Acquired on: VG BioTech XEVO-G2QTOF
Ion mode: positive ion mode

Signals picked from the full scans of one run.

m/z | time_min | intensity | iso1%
141.983 | 8.42 | 1.6e2 | -
213.183 | 8.42 | 1.5e2 | -
367.644 | 8.42 | 1.2e2 | -
186.987 | 8.43 | 1.6e2 | -
130.049 | 8.43 | 1.5e2 | -
112.518 | 8.43 | 2.3e2 | -
335.195 | 8.44 | 2.0e2 | -
169.974 | 8.44 | 1.4e2 | -
188.956 | 8.44 | 1.3e2 | -
176.092 | 8.45 | 1.8e2 | -
99.513 | 8.45 | 1.1e2 | -
476.281 | 8.46 | 2.7e2 | -
250.128 | 8.46 | 1.3e2 | -
165.983 | 8.46 | 1.2e2 | -
182.965 | 8.46 | 1.2e2 | -
113.017 | 8.46 | 2.8e2 | -
190.958 | 8.46 | 2.3e2 | -
121.064 | 8.49 | 1.9e2 | -
153.126 | 8.49 | 1.6e2 | -
335.193 | 8.49 | 1.5e2 | -
195.174 | 8.49 | 1.3e2 | -
223.983 | 8.49 | 1.2e2 | -
224.164 | 8.49 | 3.5e2 | -
91.502 | 8.49 | 2.1e2 | -
476.269 | 8.50 | 2.6e2 | -
227.194 | 8.50 | 1.2e2 | -
279.229 | 8.50 | 4.5e2 | -
281.245 | 8.50 | 2.8e2 | -
114.018 | 8.50 | 1.2e2 | -
110.020 | 8.50 | 2.6e2 | -
297.241 | 8.50 | 2.4e2 | -
141.982 | 8.50 | 2.2e2 | -
147.931 | 8.50 | 1.6e2 | -
284.909 | 8.50 | 1.2e2 | -
195.993 | 8.51 | 2.5e2 | -
158.965 | 8.51 | 2.0e2 | -
511.199 | 8.51 | 1.2e2 | -
94.044 | 8.51 | 1.2e2 | -
111.521 | 8.52 | 4.8e2 | -
91.505 | 8.53 | 2.1e2 | -
250.129 | 8.53 | 1.3e2 | -
165.982 | 8.53 | 1.2e2 | -
149.929 | 8.53 | 1.6e2 | -
147.077 | 8.53 | 1.1e2 | -
182.964 | 8.54 | 1.2e2 | -
280.236 | 8.54 | 1.1e2 | -
121.063 | 8.55 | 2.3e2 | -
227.203 | 8.55 | 2.2e2 | -
295.225 | 8.55 | 2.1e2 | -
188.956 | 8.55 | 2.0e2 | -
113.013 | 8.55 | 1.7e2 | -
251.196 | 8.55 | 1.3e2 | -
147.929 | 8.55 | 1.2e2 | -
90.503 | 8.56 | 3.9e2 | -
648.218 | 8.56 | 1.3e2 | -
128.107 | 8.56 | 1.2e2 | -
518.320 | 8.56 | 4.4e2 | -
130.049 | 8.56 | 2.3e2 | -
156.991 | 8.56 | 1.7e2 | -
169.977 | 8.56 | 1.6e2 | -
188.960 | 8.56 | 1.5e2 | -
186.958 | 8.56 | 1.2e2 | -
224.165 | 8.57 | 4.4e2 | -
279.231 | 8.57 | 4.1e2 | -
564.405 | 8.57 | 2.1e2 | -
281.248 | 8.57 | 3.6e2 | -
171.148 | 8.57 | 1.8e2 | -
141.981 | 8.58 | 1.6e2 | -
110.017 | 8.58 | 1.2e2 | -
186.983 | 8.58 | 2.8e2 | -
297.241 | 8.58 | 2.7e2 | -
354.270 | 8.58 | 1.3e2 | -
199.174 | 8.58 | 1.2e2 | -
190.956 | 8.59 | 1.4e2 | -
163.038 | 8.59 | 4.1e2 | -
110.020 | 8.59 | 2.4e2 | -
131.532 | 8.59 | 1.9e2 | -
158.960 | 8.60 | 3.1e2 | -
142.122 | 8.60 | 2.5e2 | -
112.516 | 8.60 | 2.1e2 | -
353.262 | 8.60 | 1.9e2 | -
91.502 | 8.60 | 1.6e2 | -
130.964 | 8.60 | 1.1e2 | -
195.994 | 8.61 | 2.1e2 | -
467.242 | 8.61 | 1.8e2 | -
251.134 | 8.61 | 3.2e2 | -
251.148 | 8.61 | 2.1e2 | -
147.933 | 8.61 | 2.0e2 | -
275.211 | 8.61 | 1.6e2 | -
648.217 | 8.62 | 1.2e2 | -
158.987 | 8.62 | 1.2e2 | -
275.200 | 8.62 | 4.3e2 | -
297.247 | 8.62 | 2.7e2 | -
121.065 | 8.62 | 2.7e2 | -
227.203 | 8.62 | 2.0e2 | -
176.094 | 8.62 | 1.6e2 | -
156.988 | 8.63 | 1.7e2 | -
213.186 | 8.63 | 1.2e2 | -
251.201 | 8.63 | 1.4e2 | -
335.194 | 8.63 | 1.3e2 | -
295.225 | 8.63 | 1.3e2 | -
251.139 | 8.63 | 4.9e2 | -
142.124 | 8.63 | 1.5e2 | -
275.204 | 8.64 | 3.0e2 | -
148.058 | 8.66 | 1.8e2 | -
190.959 | 8.67 | 2.1e2 | -
188.954 | 8.67 | 1.8e2 | -
295.233 | 8.67 | 1.4e2 | -
227.198 | 8.67 | 1.4e2 | -
293.203 | 8.67 | 1.2e2 | -
491.242 | 8.68 | 2.6e2 | -
178.989 | 8.68 | 1.2e2 | -
223.989 | 8.69 | 1.9e2 | -
111.517 | 8.69 | 1.7e2 | -
596.325 | 8.69 | 1.6e2 | -
518.320 | 8.69 | 2.8e2 | -
112.519 | 8.69 | 2.1e2 | -
431.216 | 8.69 | 1.6e2 | -
131.534 | 8.69 | 1.2e2 | -
491.253 | 8.69 | 3.1e2 | -
224.163 | 8.70 | 3.6e2 | 22
589.227 | 8.70 | 1.5e2 | -
149.930 | 8.70 | 1.7e2 | -
90.511 | 8.70 | 1.5e2 | -
491.236 | 8.70 | 1.3e2 | -
342.296 | 8.70 | 1.2e2 | -
284.910 | 8.70 | 1.2e2 | -
142.121 | 8.71 | 2.2e2 | -
279.230 | 8.71 | 3.5e2 | -
281.250 | 8.71 | 2.5e2 | -
437.260 | 8.71 | 2.3e2 | -
297.234 | 8.71 | 1.7e2 | -
113.017 | 8.72 | 2.8e2 | -
419.256 | 8.72 | 2.2e2 | -
493.239 | 8.72 | 1.2e2 | -
130.049 | 8.72 | 2.0e2 | -
165.981 | 8.72 | 1.6e2 | -
456.281 | 8.72 | 1.3e2 | -
251.137 | 8.73 | 5.3e2 | -
151.035 | 8.73 | 1.1e2 | -
148.060 | 8.73 | 2.0e2 | -
188.963 | 8.73 | 1.1e2 | -
437.271 | 8.74 | 4.1e2 | 29
131.531 | 8.74 | 1.8e2 | -
455.273 | 8.74 | 1.8e2 | -
415.263 | 8.74 | 1.3e2 | -
251.202 | 8.74 | 1.3e2 | -
130.051 | 8.75 | 1.9e2 | -
297.235 | 8.75 | 1.5e2 | -
147.932 | 8.75 | 1.4e2 | -
121.066 | 8.75 | 1.4e2 | -
153.126 | 8.75 | 1.3e2 | -
169.976 | 8.75 | 1.5e2 | -
128.953 | 8.75 | 1.5e2 | -
195.994 | 8.75 | 1.4e2 | -
102.034 | 8.75 | 1.5e2 | -
160.093 | 8.75 | 1.4e2 | -
141.982 | 8.76 | 3.3e2 | -
112.516 | 8.76 | 2.0e2 | -
149.931 | 8.76 | 2.0e2 | -
648.222 | 8.76 | 1.2e2 | 49
297.248 | 8.76 | 1.8e2 | -
295.226 | 8.76 | 1.4e2 | -
509.182 | 8.76 | 1.2e2 | -
250.129 | 8.77 | 1.2e2 | -
176.088 | 8.77 | 1.9e2 | -
147.928 | 8.77 | 1.4e2 | -
91.502 | 8.77 | 2.0e2 | -
141.980 | 8.78 | 2.2e2 | -
437.265 | 8.78 | 2.0e2 | -
188.960 | 8.78 | 1.9e2 | -
251.139 | 8.79 | 5.2e2 | -
284.910 | 8.79 | 1.1e2 | -
186.981 | 8.79 | 3.1e2 | -
265.154 | 8.79 | 1.2e2 | -
113.016 | 8.80 | 2.8e2 | -
160.096 | 8.80 | 1.6e2 | -
195.990 | 8.80 | 1.2e2 | -
223.988 | 8.81 | 2.0e2 | -
281.247 | 8.81 | 2.0e2 | -
140.997 | 8.81 | 1.4e2 | -
156.989 | 8.81 | 1.8e2 | -
648.206 | 8.81 | 1.5e2 | -
335.196 | 8.81 | 1.5e2 | -
94.045 | 8.83 | 3.0e2 | -
295.226 | 8.83 | 2.2e2 | -
140.994 | 8.83 | 2.0e2 | -
190.955 | 8.84 | 1.5e2 | -
143.955 | 8.84 | 1.1e2 | -
142.122 | 8.85 | 1.7e2 | -
148.060 | 8.85 | 1.7e2 | -
153.127 | 8.85 | 1.4e2 | -
648.225 | 8.85 | 1.1e2 | -
111.519 | 8.86 | 3.2e2 | -
121.065 | 8.87 | 2.2e2 | -
297.246 | 8.87 | 1.9e2 | -
102.034 | 8.87 | 1.4e2 | -
91.502 | 8.87 | 2.1e2 | -
141.982 | 8.87 | 2.0e2 | -
188.959 | 8.87 | 1.6e2 | -
509.187 | 8.87 | 1.4e2 | -
171.152 | 8.87 | 1.2e2 | -
112.517 | 8.88 | 2.2e2 | -
251.192 | 8.88 | 1.1e2 | -
279.234 | 8.89 | 4.3e2 | -
353.213 | 8.89 | 1.2e2 | -
281.249 | 8.89 | 1.7e2 | -
335.200 | 8.89 | 1.7e2 | -
143.957 | 8.89 | 1.2e2 | -
142.121 | 8.90 | 2.0e2 | -
163.038 | 8.90 | 3.5e2 | -
112.520 | 8.90 | 3.0e2 | -
186.983 | 8.90 | 2.9e2 | -
158.957 | 8.90 | 1.7e2 | -
195.995 | 8.90 | 1.3e2 | -
251.140 | 8.91 | 4.6e2 | -
147.931 | 8.91 | 2.4e2 | -
131.533 | 8.91 | 1.6e2 | -
227.200 | 8.91 | 1.4e2 | -
148.060 | 8.91 | 1.9e2 | -
186.956 | 8.91 | 1.6e2 | -
160.096 | 8.91 | 1.5e2 | -
132.532 | 8.91 | 1.1e2 | -
293.208 | 8.92 | 2.4e2 | -
213.187 | 8.92 | 1.8e2 | -
284.911 | 8.92 | 1.6e2 | -
130.966 | 8.93 | 1.1e2 | -
199.165 | 8.93 | 2.0e2 | -
130.047 | 8.93 | 1.5e2 | -
141.982 | 8.93 | 1.2e2 | -
255.237 | 8.93 | 1.2e2 | -
277.216 | 8.94 | 2.8e2 | -
113.018 | 8.94 | 1.9e2 | -
90.500 | 8.94 | 1.9e2 | -
90.506 | 8.94 | 5.4e2 | -
139.987 | 8.94 | 5.1e2 | -
509.173 | 8.94 | 1.2e2 | -
156.994 | 8.95 | 1.3e2 | -
99.512 | 8.95 | 1.1e2 | -
110.019 | 8.95 | 3.5e2 | -
279.230 | 8.95 | 3.4e2 | -
165.983 | 8.95 | 2.3e2 | -
176.092 | 8.95 | 2.2e2 | -
91.503 | 8.95 | 2.1e2 | -
251.203 | 8.95 | 1.3e2 | -
171.144 | 8.95 | 1.1e2 | -
156.988 | 8.95 | 1.6e2 | -
132.530 | 8.95 | 1.1e2 | -
297.239 | 8.96 | 2.6e2 | -
250.128 | 8.96 | 1.8e2 | -
143.956 | 8.96 | 1.3e2 | -
279.233 | 8.96 | 3.3e2 | -
158.960 | 8.96 | 3.0e2 | -
249.128 | 8.96 | 1.1e2 | -
182.960 | 8.97 | 1.5e2 | -
94.046 | 8.97 | 1.4e2 | -
90.509 | 8.97 | 3.1e2 | -
113.016 | 8.97 | 2.8e2 | -
224.172 | 8.97 | 1.7e2 | -
223.988 | 8.97 | 1.7e2 | -
449.102 | 8.97 | 1.3e2 | -
224.161 | 8.97 | 2.5e2 | -
176.097 | 8.97 | 1.9e2 | -
186.985 | 8.97 | 1.3e2 | -
90.500 | 8.98 | 1.9e2 | -
156.992 | 8.99 | 2.4e2 | -
158.965 | 8.99 | 2.2e2 | -
648.216 | 8.99 | 1.4e2 | -
225.186 | 8.99 | 1.3e2 | -
190.964 | 9.02 | 1.5e2 | -
176.090 | 9.02 | 1.3e2 | -
435.252 | 9.03 | 2.7e2 | -
279.229 | 9.03 | 2.3e2 | -
141.984 | 9.03 | 2.2e2 | -
149.929 | 9.03 | 1.1e2 | -
147.932 | 9.03 | 1.4e2 | -
91.505 | 9.03 | 2.2e2 | -
223.993 | 9.03 | 1.4e2 | -
160.094 | 9.03 | 1.2e2 | -
281.254 | 9.04 | 2.3e2 | -
156.990 | 9.04 | 1.7e2 | -
186.980 | 9.05 | 2.9e2 | -
225.165 | 9.05 | 1.2e2 | -
116.071 | 9.05 | 1.4e2 | -
329.249 | 9.05 | 1.3e2 | -
195.995 | 9.05 | 2.1e2 | -
223.987 | 9.05 | 2.1e2 | -
181.160 | 9.05 | 1.7e2 | -
199.170 | 9.05 | 1.6e2 | -
131.531 | 9.05 | 1.6e2 | -
265.159 | 9.05 | 1.2e2 | -
171.152 | 9.05 | 1.1e2 | -
158.959 | 9.06 | 2.7e2 | -
151.036 | 9.06 | 1.8e2 | -
297.241 | 9.06 | 1.7e2 | -
85.074 | 9.06 | 1.3e2 | -
279.235 | 9.07 | 2.6e2 | -
479.286 | 9.07 | 2.0e2 | -
182.959 | 9.07 | 1.3e2 | -
250.137 | 9.07 | 1.2e2 | -
188.956 | 9.08 | 2.2e2 | -
142.123 | 9.08 | 2.1e2 | -
190.957 | 9.08 | 1.8e2 | -
281.246 | 9.09 | 2.3e2 | -
227.202 | 9.09 | 1.7e2 | -
213.183 | 9.09 | 1.2e2 | -
479.302 | 9.09 | 3.0e2 | -
104.107 | 9.09 | 1.2e2 | -
279.226 | 9.10 | 1.4e2 | -
156.995 | 9.10 | 1.3e2 | -
337.277 | 9.10 | 3.0e2 | -
186.982 | 9.10 | 2.7e2 | -
115.965 | 9.10 | 1.2e2 | -
224.165 | 9.11 | 4.4e2 | -
163.037 | 9.11 | 3.6e2 | -
113.016 | 9.11 | 3.3e2 | -
176.092 | 9.11 | 2.0e2 | -
141.980 | 9.11 | 1.7e2 | -
149.931 | 9.11 | 1.6e2 | -
381.082 | 9.11 | 1.5e2 | -
91.503 | 9.12 | 2.9e2 | -
160.096 | 9.12 | 2.1e2 | -
184.074 | 9.12 | 1.9e2 | -
255.234 | 9.12 | 1.9e2 | -
102.032 | 9.12 | 1.4e2 | -
94.045 | 9.13 | 1.1e2 | -
190.954 | 9.13 | 1.2e2 | -
163.041 | 9.14 | 2.4e2 | -
131.534 | 9.14 | 2.0e2 | -
251.133 | 9.14 | 3.8e2 | -
261.220 | 9.18 | 4.6e2 | -
140.993 | 9.18 | 2.4e2 | -
200.200 | 9.19 | 2.1e2 | -
149.021 | 9.19 | 1.7e2 | -
149.930 | 9.19 | 1.3e2 | -
224.161 | 9.19 | 2.9e2 | -
335.249 | 9.19 | 2.3e2 | -
223.989 | 9.19 | 2.1e2 | -
188.955 | 9.19 | 1.8e2 | -
243.209 | 9.19 | 1.6e2 | -
287.124 | 9.19 | 1.4e2 | -
335.265 | 9.19 | 1.2e2 | -
553.278 | 9.20 | 4.3e2 | -
279.230 | 9.20 | 3.2e2 | -
335.258 | 9.20 | 2.3e2 | -
297.241 | 9.20 | 1.9e2 | -
280.233 | 9.21 | 1.6e2 | -
213.183 | 9.21 | 1.4e2 | -
252.145 | 9.21 | 1.4e2 | -
355.108 | 9.21 | 1.2e2 | -
381.080 | 9.22 | 1.3e2 | -
255.229 | 9.22 | 2.4e2 | -
509.189 | 9.22 | 1.4e2 | -
521.334 | 9.22 | 1.2e2 | -
112.516 | 9.22 | 1.9e2 | -
355.102 | 9.22 | 1.3e2 | -
163.038 | 9.23 | 3.8e2 | -
186.982 | 9.23 | 2.9e2 | -
140.995 | 9.23 | 2.0e2 | -
99.512 | 9.23 | 1.4e2 | -
91.505 | 9.23 | 1.3e2 | -
112.518 | 9.23 | 2.9e2 | -
111.520 | 9.24 | 5.0e2 | -
176.093 | 9.24 | 1.8e2 | -
160.093 | 9.24 | 1.3e2 | -
553.275 | 9.24 | 2.4e2 | -
158.961 | 9.24 | 1.8e2 | -
227.197 | 9.24 | 1.4e2 | -
142.993 | 9.24 | 1.2e2 | -
213.183 | 9.24 | 1.1e2 | -
131.535 | 9.25 | 2.5e2 | -
160.098 | 9.25 | 1.6e2 | -
648.221 | 9.25 | 1.5e2 | -
281.245 | 9.25 | 1.3e2 | -
148.060 | 9.25 | 2.7e2 | -
149.928 | 9.25 | 1.3e2 | -
156.991 | 9.26 | 1.9e2 | -
188.956 | 9.26 | 1.6e2 | -
158.984 | 9.26 | 1.4e2 | -
297.239 | 9.26 | 1.2e2 | -
250.132 | 9.26 | 1.2e2 | -
223.991 | 9.26 | 1.6e2 | -
163.042 | 9.27 | 2.6e2 | -
281.242 | 9.27 | 1.6e2 | -
381.082 | 9.27 | 1.4e2 | -
293.214 | 9.28 | 1.3e2 | -
255.234 | 9.28 | 2.5e2 | -
479.295 | 9.28 | 2.1e2 | -
101.072 | 9.28 | 1.4e2 | -
85.076 | 9.28 | 1.2e2 | -
449.111 | 9.28 | 1.2e2 | -
478.297 | 9.28 | 4.1e2 | -
279.227 | 9.28 | 2.5e2 | -
171.149 | 9.28 | 1.2e2 | -
142.086 | 9.28 | 1.2e2 | -
158.959 | 9.29 | 2.4e2 | -
186.954 | 9.29 | 1.2e2 | -
478.285 | 9.29 | 3.1e2 | -
335.197 | 9.29 | 1.5e2 | -
286.906 | 9.29 | 1.2e2 | -
